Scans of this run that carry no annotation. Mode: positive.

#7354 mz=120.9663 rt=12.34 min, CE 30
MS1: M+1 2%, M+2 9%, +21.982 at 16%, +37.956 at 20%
big peaks at m/z 52.773 68.953.

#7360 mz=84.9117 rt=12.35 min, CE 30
big peaks at m/z 84.912.
small peaks at m/z 85.076.

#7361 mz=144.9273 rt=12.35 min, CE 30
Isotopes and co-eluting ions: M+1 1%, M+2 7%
big peaks at m/z 144.927.
mid-size peaks at m/z 55.028 105.070 121.966 139.130.

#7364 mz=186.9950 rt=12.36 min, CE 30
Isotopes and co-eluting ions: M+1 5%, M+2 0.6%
big peaks at m/z 104.993.

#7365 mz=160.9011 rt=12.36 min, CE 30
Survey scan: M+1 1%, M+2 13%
big peaks at m/z 160.901.
small peaks at m/z 78.956 102.063.

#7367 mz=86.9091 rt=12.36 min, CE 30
big peaks at m/z 86.909.
small peaks at m/z 87.092.

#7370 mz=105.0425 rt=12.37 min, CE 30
big peaks at m/z 60.081 61.085 61.944 82.098 85.897.

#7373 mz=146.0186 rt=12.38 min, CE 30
big peaks at m/z 60.081 87.045.
small peaks at m/z 53.017 58.919 114.915 121.123.

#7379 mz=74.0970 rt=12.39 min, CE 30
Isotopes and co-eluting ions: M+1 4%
big peaks at m/z 74.097.
mid-size peaks at m/z 56.050.
small peaks at m/z 57.034 58.066 59.074 70.066.

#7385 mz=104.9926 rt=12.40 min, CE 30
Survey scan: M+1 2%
big peaks at m/z 51.221 56.374 61.504 69.236 70.487 71.978 81.519 87.119 90.743 98.813.

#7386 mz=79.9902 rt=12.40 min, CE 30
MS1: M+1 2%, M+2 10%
big peaks at m/z 51.999 53.039 64.934.

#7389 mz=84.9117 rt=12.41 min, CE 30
big peaks at m/z 84.912.

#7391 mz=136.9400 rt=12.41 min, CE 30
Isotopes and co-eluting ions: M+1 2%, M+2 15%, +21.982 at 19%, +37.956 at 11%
big peaks at m/z 94.065 128.130.

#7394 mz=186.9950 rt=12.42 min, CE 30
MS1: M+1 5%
big peaks at m/z 104.993.

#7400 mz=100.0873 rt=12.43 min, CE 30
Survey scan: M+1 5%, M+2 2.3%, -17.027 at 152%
big peaks at m/z 83.061 100.087.
mid-size peaks at m/z 56.050.
small peaks at m/z 57.045.

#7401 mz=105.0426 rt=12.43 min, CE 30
big peaks at m/z 54.952 60.081 60.951 61.085 78.110.

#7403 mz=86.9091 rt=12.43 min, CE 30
big peaks at m/z 86.909.

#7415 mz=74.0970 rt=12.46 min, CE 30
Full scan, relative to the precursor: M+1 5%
big peaks at m/z 74.097.
mid-size peaks at m/z 56.050.
small peaks at m/z 57.034 58.066 59.074 70.066.

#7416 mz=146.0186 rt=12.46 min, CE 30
big peaks at m/z 60.081 87.044.
small peaks at m/z 104.992 110.045.

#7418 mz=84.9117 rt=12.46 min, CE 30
big peaks at m/z 84.912.

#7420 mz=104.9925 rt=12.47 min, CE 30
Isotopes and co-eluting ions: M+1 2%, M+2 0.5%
big peaks at m/z 56.185 61.085 63.366 83.134 95.700 99.122 101.802.

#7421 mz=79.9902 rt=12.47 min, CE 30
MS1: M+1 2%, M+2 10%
big peaks at m/z 53.039.

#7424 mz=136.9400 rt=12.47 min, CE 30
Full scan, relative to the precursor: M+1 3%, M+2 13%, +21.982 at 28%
big peaks at m/z 81.052 98.080.

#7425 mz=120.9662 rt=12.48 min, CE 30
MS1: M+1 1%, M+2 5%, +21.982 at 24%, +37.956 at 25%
big peaks at m/z 78.992 112.921 116.112.

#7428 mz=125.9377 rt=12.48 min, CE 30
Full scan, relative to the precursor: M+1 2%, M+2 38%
big peaks at m/z 84.912 108.012 108.045 121.128.

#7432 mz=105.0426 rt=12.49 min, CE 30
big peaks at m/z 61.085 65.738 80.345 83.221 85.893 93.675.

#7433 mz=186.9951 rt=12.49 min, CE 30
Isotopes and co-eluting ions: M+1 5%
big peaks at m/z 104.993.

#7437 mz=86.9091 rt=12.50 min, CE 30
big peaks at m/z 86.909.

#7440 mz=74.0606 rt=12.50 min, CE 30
big peaks at m/z 56.050 57.034 74.061.
small peaks at m/z 58.066 70.066.

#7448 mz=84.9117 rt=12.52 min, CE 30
big peaks at m/z 84.912.

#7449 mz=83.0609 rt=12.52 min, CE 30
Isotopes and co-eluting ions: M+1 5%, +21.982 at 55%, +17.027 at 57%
big peaks at m/z 83.061.
small peaks at m/z 54.034 55.030 55.055 56.050.

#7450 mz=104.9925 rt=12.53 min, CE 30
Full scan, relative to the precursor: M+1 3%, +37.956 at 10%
big peaks at m/z 60.081 61.085.

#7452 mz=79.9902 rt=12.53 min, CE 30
big peaks at m/z 53.039.

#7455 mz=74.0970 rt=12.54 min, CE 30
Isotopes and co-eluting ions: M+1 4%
big peaks at m/z 74.097.
mid-size peaks at m/z 56.050 57.034.
small peaks at m/z 70.066.

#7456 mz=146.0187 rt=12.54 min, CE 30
big peaks at m/z 60.081 87.044.
small peaks at m/z 101.060 107.925.

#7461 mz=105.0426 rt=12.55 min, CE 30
big peaks at m/z 51.895 60.082 61.085 67.934 86.909 103.054.

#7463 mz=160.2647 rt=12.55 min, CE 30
big peaks at m/z 60.081 101.060.
mid-size peaks at m/z 55.055 83.050.

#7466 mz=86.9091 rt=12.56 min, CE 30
big peaks at m/z 86.909.

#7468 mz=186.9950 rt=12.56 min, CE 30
big peaks at m/z 104.993.

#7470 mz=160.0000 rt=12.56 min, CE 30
big peaks at m/z 60.081 101.060.
mid-size peaks at m/z 55.055 83.050.

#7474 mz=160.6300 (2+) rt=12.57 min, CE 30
big peaks at m/z 60.081 101.060.
mid-size peaks at m/z 55.055 83.050 102.063.
small peaks at m/z 59.050 61.085.

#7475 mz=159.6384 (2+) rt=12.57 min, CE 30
big peaks at m/z 60.081 101.060.
mid-size peaks at m/z 55.055 83.050.

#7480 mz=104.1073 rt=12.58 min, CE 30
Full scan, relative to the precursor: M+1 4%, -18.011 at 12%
big peaks at m/z 104.107.
mid-size peaks at m/z 60.081.
small peaks at m/z 58.066 59.074.

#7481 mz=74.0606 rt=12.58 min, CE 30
big peaks at m/z 56.050 57.034 74.061.
small peaks at m/z 70.066.

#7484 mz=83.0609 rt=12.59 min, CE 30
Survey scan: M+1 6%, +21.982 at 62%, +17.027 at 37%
big peaks at m/z 83.061.
small peaks at m/z 54.034 55.030 55.055 56.050.

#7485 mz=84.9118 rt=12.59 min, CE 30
big peaks at m/z 84.912.

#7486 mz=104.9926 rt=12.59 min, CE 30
big peaks at m/z 56.904 61.085 61.984.

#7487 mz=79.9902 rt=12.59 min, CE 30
big peaks at m/z 53.039.
mid-size peaks at m/z 76.076.

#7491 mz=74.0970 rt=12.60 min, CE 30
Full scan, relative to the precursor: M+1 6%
big peaks at m/z 74.097.
mid-size peaks at m/z 56.050 57.034.
small peaks at m/z 70.066.

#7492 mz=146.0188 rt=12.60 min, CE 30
big peaks at m/z 60.081 87.044.
small peaks at m/z 55.922 57.034 61.039.

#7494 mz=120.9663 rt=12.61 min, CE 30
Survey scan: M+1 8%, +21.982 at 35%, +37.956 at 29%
big peaks at m/z 62.210 66.502 87.220 88.751.

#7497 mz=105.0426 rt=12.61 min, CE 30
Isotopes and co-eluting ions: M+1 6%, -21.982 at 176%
big peaks at m/z 60.081 61.085 89.105 96.930.

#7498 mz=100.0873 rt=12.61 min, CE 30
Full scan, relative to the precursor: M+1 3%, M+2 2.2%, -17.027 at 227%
big peaks at m/z 83.061 100.087.
mid-size peaks at m/z 56.050.
small peaks at m/z 57.045.

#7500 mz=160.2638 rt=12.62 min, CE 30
big peaks at m/z 60.081 101.060.
mid-size peaks at m/z 55.055 83.050.

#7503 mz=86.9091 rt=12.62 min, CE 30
big peaks at m/z 86.909.

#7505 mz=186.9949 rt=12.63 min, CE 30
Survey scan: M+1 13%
big peaks at m/z 104.993.
small peaks at m/z 89.079.

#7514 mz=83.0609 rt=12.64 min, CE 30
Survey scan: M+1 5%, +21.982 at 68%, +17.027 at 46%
big peaks at m/z 83.061.
small peaks at m/z 54.034 55.030 55.055 56.050.

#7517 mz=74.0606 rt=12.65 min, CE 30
big peaks at m/z 56.050 57.034 74.061.
small peaks at m/z 58.066 70.066.

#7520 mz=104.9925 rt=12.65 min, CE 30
big peaks at m/z 61.085 66.902 72.911 85.889 93.074.

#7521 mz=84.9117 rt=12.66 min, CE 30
big peaks at m/z 84.912.

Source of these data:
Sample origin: Mus musculus
MS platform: Thermo Q Exactive HF-X Orbitrap
Study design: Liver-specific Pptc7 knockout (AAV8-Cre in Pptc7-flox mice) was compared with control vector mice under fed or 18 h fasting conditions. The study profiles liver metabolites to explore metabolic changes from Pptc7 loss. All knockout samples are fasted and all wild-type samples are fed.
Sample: material: Liver; treatment: fed (control); genotype: wild type; method: HILIC positive mode; extract: acetonitrile/methanol/water 4/4/2
Dataset: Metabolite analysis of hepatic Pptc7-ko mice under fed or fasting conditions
